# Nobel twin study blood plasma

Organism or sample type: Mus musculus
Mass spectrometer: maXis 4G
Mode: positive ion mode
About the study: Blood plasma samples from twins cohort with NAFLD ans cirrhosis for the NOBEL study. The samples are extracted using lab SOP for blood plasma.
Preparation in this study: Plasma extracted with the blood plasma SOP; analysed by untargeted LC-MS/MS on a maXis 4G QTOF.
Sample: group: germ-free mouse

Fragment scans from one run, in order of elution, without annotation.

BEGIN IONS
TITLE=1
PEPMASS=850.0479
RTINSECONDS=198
807.9968 100
809.0068 21
850.0400 15
319.9363 9
125.9950 9
488.9247 8
246.9214 8
271.1739 8
245.9400 7
385.0895 6
345.3580 6
383.9050 6
675.9609 6
755.7751 6
422.0437 6
524.8683 6
167.9439 5
335.9475 5
467.8825 5
574.3889 5
459.0131 5
622.9788 5
645.9719 5
696.4899 5
254.9503 5
392.9150 5
550.3174 5
243.9425 5
344.9094 5
405.6572 5
503.9500 5
662.5443 5
718.7954 5
428.0446 5
542.9534 5
323.8823 5
END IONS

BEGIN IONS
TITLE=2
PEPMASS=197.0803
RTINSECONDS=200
197.0784 100
123.0440 23
184.1211 10
141.0591 10
156.9962 10
176.9666 9
187.0799 9
128.9731 8
154.9731 8
133.9867 8
163.0464 8
173.9669 8
190.9969 7
136.9323 7
153.9761 7
184.9865 7
111.9563 6
133.9512 6
133.1012 6
154.9486 6
176.0072 6
137.0559 5
156.9621 5
83.0119 5
122.9508 3
END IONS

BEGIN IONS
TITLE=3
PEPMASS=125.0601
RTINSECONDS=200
84.9617 100
102.9754 12
105.0305 5
88.0227 4
93.0197 4
84.0834 3
120.9861 3
103.0239 3
92.9474 2
END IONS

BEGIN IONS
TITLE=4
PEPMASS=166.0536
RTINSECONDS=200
84.9608 100
102.9716 33
125.9876 25
120.0831 12
144.0013 10
149.9682 9
87.0439 8
156.0597 8
131.0379 7
149.0170 7
161.9592 7
130.9975 6
124.0480 6
133.0165 6
141.9772 6
114.0156 5
134.0401 5
99.0464 5
117.9923 5
146.9919 5
121.9736 5
147.9319 4
END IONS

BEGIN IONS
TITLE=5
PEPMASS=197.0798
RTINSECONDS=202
197.0816 100
123.0421 24
83.0123 17
154.9642 12
133.9706 11
86.0636 10
139.0769 10
120.0244 10
187.9759 9
116.9914 9
160.0591 9
136.9304 9
140.9635 8
143.0519 8
173.0111 7
139.0408 7
156.9686 7
195.0967 7
125.9683 7
154.9460 7
169.9911 7
175.0670 7
190.9919 7
172.9883 7
149.0147 6
128.9513 6
173.9582 6
179.0624 6
179.0007 6
97.0664 6
174.9946 6
125.0217 5
140.1652 5
174.9781 4
173.9849 4
138.0605 4
END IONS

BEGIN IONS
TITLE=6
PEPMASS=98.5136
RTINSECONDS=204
87.0056 100
96.0119 60
78.0038 10
86.0071 10
81.9412 8
77.0155 7
79.9852 6
77.0421 5
END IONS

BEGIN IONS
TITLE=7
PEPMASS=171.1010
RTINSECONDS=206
171.1006 100
153.0235 18
150.0158 14
153.9758 13
143.9969 12
124.0491 12
148.9779 10
119.0507 10
150.0415 10
127.9995 8
136.9350 8
135.0021 7
115.0736 7
84.0823 7
84.9589 7
98.9875 7
152.0916 7
162.0061 7
165.0057 7
82.0766 7
90.9034 6
110.9777 6
149.9454 6
124.9883 6
146.9623 6
107.9529 5
130.0091 5
129.9806 5
147.9810 5
97.0668 5
148.8979 3
128.0825 3
137.9658 3
132.0062 2
END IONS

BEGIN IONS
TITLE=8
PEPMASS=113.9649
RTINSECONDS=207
113.9669 100
91.0029 31
79.0130 22
104.0123 19
110.0385 18
88.0176 16
92.9978 15
101.0042 15
84.0842 11
100.0060 7
95.0841 7
END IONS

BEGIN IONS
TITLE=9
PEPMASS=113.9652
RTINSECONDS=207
97.0670 100
113.9632 78
91.0026 63
82.0198 53
83.9956 51
110.9764 46
90.9465 37
104.0109 36
108.0123 35
81.9972 32
100.9438 32
96.0489 31
95.9923 19
END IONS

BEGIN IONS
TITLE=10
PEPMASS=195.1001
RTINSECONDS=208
195.0967 100
135.0451 53
109.9597 27
171.9626 16
136.9270 16
135.9015 13
152.9564 13
131.0932 12
175.0386 11
128.9968 11
138.0628 11
131.0520 11
139.0521 10
170.9141 10
172.9795 10
174.0348 10
141.9550 10
170.9506 10
152.0310 9
117.9371 9
158.0623 9
124.0776 9
111.9870 8
180.9090 8
113.9428 8
153.9470 7
169.9628 7
102.9494 6
END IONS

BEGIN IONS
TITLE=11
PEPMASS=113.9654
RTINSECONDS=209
113.9661 100
90.9499 25
97.0689 13
100.0059 12
100.9424 10
100.0314 10
91.0011 9
108.9551 8
106.9636 8
109.0720 6
END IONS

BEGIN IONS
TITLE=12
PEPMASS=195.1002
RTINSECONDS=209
195.1018 100
135.0436 42
153.9517 24
158.0591 20
171.9612 15
138.0655 12
156.0966 10
172.9537 10
150.9793 9
159.0701 9
156.0680 8
172.1268 8
157.0074 8
156.0184 8
188.1031 7
131.0044 7
170.9734 7
116.9925 7
152.9511 7
172.9797 7
123.0158 6
149.0114 6
154.9408 6
139.0783 6
191.9963 6
120.9689 6
123.0407 5
136.9329 4
152.1055 4
END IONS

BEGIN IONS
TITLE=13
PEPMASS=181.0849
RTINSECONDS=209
181.0840 100
159.9722 81
113.9646 48
141.9616 45
97.9712 34
100.9397 21
123.0446 19
177.9557 18
123.0875 16
150.9266 16
163.0045 16
95.9766 14
157.9839 13
116.9475 13
169.0542 13
138.0421 12
176.9339 12
139.9286 10
139.9834 10
96.9766 10
130.9677 9
131.9754 8
136.9687 8
156.9471 7
177.9800 7
111.9524 6
END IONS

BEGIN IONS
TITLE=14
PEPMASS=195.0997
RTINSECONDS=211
195.0992 100
135.0450 27
171.9619 18
123.0445 13
177.0226 13
154.9704 12
152.9544 12
153.9525 11
170.9705 9
154.0597 7
118.9259 6
158.0572 6
180.9203 6
121.1059 6
181.1377 6
186.1084 6
139.0361 6
127.0094 6
107.0520 5
154.1046 5
152.9335 5
111.0537 5
130.0672 5
188.9688 5
130.0217 4
183.9839 4
138.0704 4
158.9357 4
176.9508 3
144.0363 2
END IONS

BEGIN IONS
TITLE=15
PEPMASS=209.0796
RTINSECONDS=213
209.0799 100
149.0603 41
131.0051 32
125.9835 31
149.1169 29
181.0299 27
191.0661 26
186.9711 18
97.1051 16
151.0079 16
154.9407 16
163.0038 16
136.0858 15
187.0840 15
141.0242 14
196.0661 14
145.0094 14
123.0440 14
161.0308 14
149.0982 13
181.9490 13
133.9878 12
149.0120 12
175.1197 12
184.9927 12
84.0787 11
144.0260 11
107.0496 11
147.0025 10
164.9472 9
202.9836 9
166.9774 8
147.9704 5
END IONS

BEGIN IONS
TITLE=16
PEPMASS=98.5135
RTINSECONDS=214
87.0061 100
96.0092 53
78.0014 26
79.0005 12
95.8870 10
END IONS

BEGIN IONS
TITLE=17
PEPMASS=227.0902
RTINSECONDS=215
227.0916 100
186.9588 54
128.9503 41
181.9515 38
131.0056 28
204.9703 25
163.9411 23
161.9707 20
145.9294 20
157.0131 18
146.9964 17
167.0043 17
205.9736 16
123.0403 15
179.0033 14
170.0996 14
118.9437 14
195.0680 14
204.0028 14
150.9685 13
176.0361 13
120.9960 13
141.9577 13
150.0616 13
115.0044 12
209.0349 11
142.9669 10
153.9549 10
93.0691 10
166.9593 10
172.0071 9
209.0726 9
123.0830 9
155.0338 9
116.9727 8
154.9456 7
END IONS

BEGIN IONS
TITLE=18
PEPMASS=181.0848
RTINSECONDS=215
181.0839 100
159.9682 46
113.9659 33
123.0432 31
97.9744 24
141.9604 21
131.9736 13
139.9332 13
139.9703 12
163.0202 11
170.9883 11
95.0864 10
179.0669 10
109.0680 10
164.9797 10
111.9690 9
140.9565 9
133.9802 9
175.9862 9
169.9438 8
95.0521 8
177.9806 8
178.8169 8
138.0142 7
123.0805 7
145.9284 7
117.9922 7
149.0082 5
164.9985 5
160.0473 3
END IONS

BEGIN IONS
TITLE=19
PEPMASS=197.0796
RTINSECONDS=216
197.0798 100
123.0412 25
154.9680 23
176.0146 19
158.0035 17
136.9314 15
139.0756 14
126.9575 11
176.9819 11
180.0703 10
191.0034 10
153.9501 10
142.9722 9
163.9249 9
180.1033 9
146.9526 9
193.0449 9
113.0385 9
175.0340 9
139.9826 9
148.9136 9
181.0876 8
104.0337 8
105.9634 8
126.0289 8
176.0792 8
125.0003 7
106.9893 7
172.9800 7
115.9596 7
123.9615 6
155.0681 6
83.0135 6
141.0642 6
193.9779 5
156.9602 5
END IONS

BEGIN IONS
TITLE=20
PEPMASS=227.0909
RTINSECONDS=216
227.0919 100
181.9537 41
186.9598 40
145.9322 24
163.9416 21
184.9693 16
128.9536 13
153.0018 12
117.9357 11
144.9376 11
208.8888 11
204.9680 10
146.9636 10
204.9400 10
154.9647 9
210.9024 9
126.9567 9
134.9803 9
117.0531 8
177.9840 8
159.0490 8
159.9742 8
212.9988 8
105.9346 8
143.9228 8
202.0514 8
221.0728 8
123.0811 7
181.0982 7
209.1217 7
221.9064 7
110.0707 7
133.9783 7
185.0454 7
221.0495 7
98.9794 6
END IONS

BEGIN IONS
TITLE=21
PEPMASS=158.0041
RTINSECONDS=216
106.9929 100
125.0034 76
116.9769 25
158.0056 22
146.9651 11
115.9612 10
136.0492 10
123.0804 8
135.9445 8
128.9510 7
97.0663 5
117.0764 5
147.0571 5
78.9984 4
86.0619 4
139.0152 4
151.9606 4
115.0765 4
115.0112 4
141.0961 4
97.0925 4
111.9693 4
90.9488 4
125.0616 4
129.9810 4
113.0679 3
130.0641 3
END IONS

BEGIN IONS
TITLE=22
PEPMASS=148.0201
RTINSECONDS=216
123.9652 100
148.0203 57
105.9541 42
130.0111 42
117.9435 19
90.9881 18
116.9695 18
126.0053 18
128.9545 17
105.0333 16
115.0388 12
130.0890 12
79.0008 12
130.9577 12
116.0328 11
126.0600 9
136.0228 5
END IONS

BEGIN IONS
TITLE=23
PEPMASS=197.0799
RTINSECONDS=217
197.0783 100
83.0124 19
123.0480 14
179.1063 13
158.0118 12
132.0461 7
159.9870 7
177.0164 7
127.0847 6
161.0531 6
172.9906 6
174.0425 6
115.9585 6
136.0291 6
106.9934 5
183.0853 5
172.9591 5
136.9370 5
151.0314 5
176.0232 5
191.1094 5
103.9490 5
125.9655 5
125.0046 4
155.1094 4
176.0046 4
116.0751 4
189.0434 4
90.0607 4
138.0995 4
97.0660 4
139.0778 4
156.9767 4
131.9187 3
116.9782 3
134.9392 2
END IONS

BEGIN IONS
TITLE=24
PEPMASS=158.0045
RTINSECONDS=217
106.9934 100
125.0043 98
116.9765 45
158.0045 39
128.9525 25
97.0108 10
125.0633 9
117.9373 9
115.9838 7
135.9471 7
146.9609 7
123.0800 6
127.0142 6
111.0831 5
117.9814 5
79.0023 5
126.9829 5
135.0255 5
143.9743 5
117.9614 5
98.0687 4
113.9711 4
121.9626 4
132.9796 4
153.9580 4
101.0553 4
134.9887 3
76.9285 3
99.0846 3
128.9319 3
124.9296 3
134.0580 2
154.0334 2
144.9831 2
END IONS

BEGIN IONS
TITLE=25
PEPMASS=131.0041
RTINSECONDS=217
97.0086 100
122.0210 51
86.0186 45
120.0263 44
104.0112 28
84.9641 27
86.0961 27
121.9680 26
102.0154 26
119.0141 20
125.0062 19
123.0248 19
89.9411 18
106.0293 17
85.0667 16
88.0216 15
101.0169 13
131.0049 10
88.9813 8
99.0017 7
END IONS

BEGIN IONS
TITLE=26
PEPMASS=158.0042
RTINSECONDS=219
106.9930 100
116.9777 56
125.0027 40
158.0040 38
135.9459 16
128.9525 16
77.0078 5
79.0001 4
151.9818 4
115.0746 4
134.9894 4
133.9753 3
147.9692 3
107.9956 3
95.0484 3
118.9222 3
152.9963 3
94.0699 3
97.0479 3
129.9771 3
131.9742 3
113.9624 2
100.0769 2
154.9963 2
129.0200 2
END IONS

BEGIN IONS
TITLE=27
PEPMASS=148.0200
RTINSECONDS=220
130.0079 100
148.0207 89
123.9644 40
78.9977 19
97.0049 17
124.0471 17
104.0310 14
119.0919 14
132.0031 14
80.9944 13
106.9929 13
125.0137 12
128.9462 11
136.9539 11
118.9455 11
124.0144 10
133.9593 9
95.0847 9
86.9654 8
112.9896 8
129.9747 6
105.0321 6
138.0450 6
END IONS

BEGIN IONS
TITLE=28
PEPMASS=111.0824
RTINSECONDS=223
87.0056 100
96.0106 59
78.0003 30
88.0044 22
82.9982 19
99.0165 19
97.0107 12
98.0220 11
111.0844 10
93.0214 7
93.0708 7
97.0311 6
84.0142 6
100.9452 6
83.0507 5
105.0141 5
109.0387 5
88.0263 5
74.9732 4
78.9963 4
81.9359 4
99.9519 3
102.0115 3
END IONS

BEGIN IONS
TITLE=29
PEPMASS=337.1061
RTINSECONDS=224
337.1074 100
247.0502 27
188.9843 21
250.9578 21
197.1337 21
163.0018 17
210.9203 17
318.9737 17
101.0680 17
105.9779 16
194.0309 16
196.8882 16
181.0828 15
233.0154 15
331.2116 15
241.0325 15
191.9357 15
272.0647 15
176.9956 14
228.9107 14
149.0096 14
189.0655 14
278.9994 13
279.9298 12
307.1247 12
198.8815 12
279.9677 12
163.1160 12
184.0624 12
233.0716 11
301.0933 11
86.0954 11
242.9169 11
261.0624 11
183.0183 10
234.9372 10
END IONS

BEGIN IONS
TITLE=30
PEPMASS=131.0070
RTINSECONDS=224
78.9984 100
97.0089 79
122.0219 43
88.9821 42
90.9482 35
106.9926 33
86.0209 31
120.0242 24
118.0481 23
101.0202 22
84.9617 21
81.0714 20
116.9722 20
117.0378 20
86.0998 19
102.0176 18
125.9699 18
85.0097 17
88.0190 17
75.0102 17
107.9557 7
END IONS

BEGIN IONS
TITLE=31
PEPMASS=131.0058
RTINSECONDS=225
78.9985 100
120.0252 62
88.9830 49
97.0090 49
121.9653 27
102.0142 24
87.0018 15
84.9591 13
124.1446 13
125.0097 12
113.9628 12
89.9870 12
88.9490 11
90.9589 10
111.0488 10
80.9312 10
104.0138 10
106.9901 10
116.9864 10
88.0047 9
103.9475 8
122.9627 8
81.0707 8
90.9040 8
128.9512 7
119.0019 6
116.0549 6
102.8947 4
86.0208 3
END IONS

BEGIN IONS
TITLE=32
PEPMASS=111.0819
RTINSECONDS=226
87.0058 100
96.0106 58
111.0823 46
78.0003 30
93.0219 25
97.0126 18
98.0107 18
99.0129 10
79.0201 8
106.0155 6
88.9982 6
105.0159 6
82.0048 6
81.9395 5
88.0081 5
88.0258 5
102.0106 4
98.9406 3
82.9959 3
END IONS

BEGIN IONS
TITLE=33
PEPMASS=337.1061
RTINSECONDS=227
337.1038 100
203.0017 18
195.0152 14
333.4102 12
233.9918 12
247.0172 11
253.9027 11
137.0956 10
279.0788 10
209.0865 10
245.0735 10
118.9196 9
235.0428 9
279.1121 9
182.9779 9
301.1096 9
306.0659 9
243.0607 9
281.8530 9
247.0374 9
295.0134 9
309.1129 9
189.0417 8
225.0477 8
246.9934 8
191.1223 8
265.0520 8
252.1097 8
277.1467 8
312.9226 8
302.2917 8
195.0744 7
208.9865 7
290.8776 7
118.9611 7
225.0000 7
END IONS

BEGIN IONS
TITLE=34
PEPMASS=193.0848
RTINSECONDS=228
193.0844 100
151.9521 18
107.9593 13
109.9601 10
135.0433 7
169.9644 7
146.9758 5
165.9261 4
118.9608 4
171.9561 4
159.9955 3
153.1440 3
149.9533 3
107.9810 3
93.0724 3
105.9626 3
178.0235 3
132.1045 3
117.9659 3
129.1028 3
185.0454 2
146.9324 2
146.0637 2
153.9541 2
155.9015 2
177.0592 2
84.0807 2
138.0655 2
178.9945 2
150.9325 2
112.9915 2
163.9854 2
174.9823 2
137.1264 2
162.0054 2
175.0799 2
END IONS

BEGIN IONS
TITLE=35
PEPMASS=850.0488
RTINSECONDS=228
807.9995 100
675.9804 25
850.0486 18
809.0105 13
153.9867 11
236.9588 9
319.9363 9
175.9941 9
478.0219 9
689.5021 8
235.8248 8
149.9502 7
348.3679 7
254.9713 7
337.0795 7
563.9667 7
676.5868 7
317.9463 7
408.9967 7
543.5469 7
702.7615 7
501.3611 6
520.8162 6
225.0072 6
622.0545 6
696.0802 6
213.9603 6
609.0592 6
659.9188 6
673.9363 6
543.9659 6
583.9838 6
740.8365 6
708.4393 6
241.9583 5
567.2805 5
END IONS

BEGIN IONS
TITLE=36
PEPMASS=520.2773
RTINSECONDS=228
200.1416 100
228.1374 48
507.4966 42
475.7496 27
498.4932 24
508.0008 20
129.1030 20
183.1148 19
360.4193 19
438.2194 18
289.0895 17
513.0986 17
84.0437 16
253.0192 15
351.1187 15
429.0703 15
452.1874 15
509.9945 15
169.0984 15
215.1377 15
349.2241 15
261.9688 15
299.0749 15
374.4484 15
401.0256 15
198.1229 14
230.0894 14
454.7379 14
516.4934 14
88.0392 14
319.9313 14
428.6653 14
489.6861 14
201.1473 13
235.1884 13
241.0073 13
END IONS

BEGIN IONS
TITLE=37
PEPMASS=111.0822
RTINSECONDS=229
87.0059 100
96.0109 73
111.0813 50
99.0142 40
77.9981 17
94.0769 10
90.0185 8
90.9911 8
82.9966 8
98.0239 8
84.0184 7
84.0743 7
79.0170 7
86.0208 6
97.0279 6
97.1001 6
106.0132 4
93.0459 3
END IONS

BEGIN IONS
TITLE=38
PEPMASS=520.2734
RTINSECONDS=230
520.2723 100
498.4963 82
200.1405 79
228.1370 74
258.1419 58
507.4991 57
511.7623 36
503.7585 34
426.2475 33
357.1766 30
230.1193 22
468.5546 20
256.9630 20
498.9899 20
141.1022 19
169.0997 18
183.1139 18
419.2170 18
298.0851 17
252.1333 17
480.4997 17
208.9860 16
160.1860 15
183.0991 15
218.9181 15
181.1276 15
241.0791 15
275.0382 14
473.2281 14
495.2459 14
395.4851 14
493.1429 14
201.1395 13
208.1410 13
218.0181 13
412.1521 13
END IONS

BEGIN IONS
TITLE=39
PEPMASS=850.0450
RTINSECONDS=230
807.9988 100
850.0466 36
809.0026 19
675.9871 15
175.9880 11
319.9307 11
543.9652 11
846.4131 8
522.7915 7
807.8250 7
622.0237 7
284.9776 7
286.9809 6
309.8479 6
379.1500 6
539.5772 6
212.9994 6
669.5848 5
677.9684 5
268.0950 5
246.9175 5
831.9972 5
433.0976 5
655.9716 5
534.0151 4
626.9765 4
252.0569 4
530.8114 4
720.9822 4
212.1047 4
255.0979 4
568.4310 4
596.9001 4
561.9637 4
573.1585 4
655.9300 4
END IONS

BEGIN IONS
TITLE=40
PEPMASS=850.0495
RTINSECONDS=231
808.0003 100
850.0468 30
809.0081 20
245.9366 14
319.9337 8
357.9585 8
675.9678 6
568.1989 6
248.9243 6
299.9292 6
706.8792 5
320.9268 5
276.9777 5
250.9131 5
269.9330 5
345.0365 5
368.9762 5
556.1351 5
810.0046 5
266.9288 4
429.7801 4
716.6768 4
153.0892 4
596.0352 4
139.9864 4
339.9377 4
179.0835 4
450.1246 4
540.0300 4
197.0914 4
506.4201 4
269.9949 4
648.6730 3
406.9200 3
438.7276 3
481.0302 3
END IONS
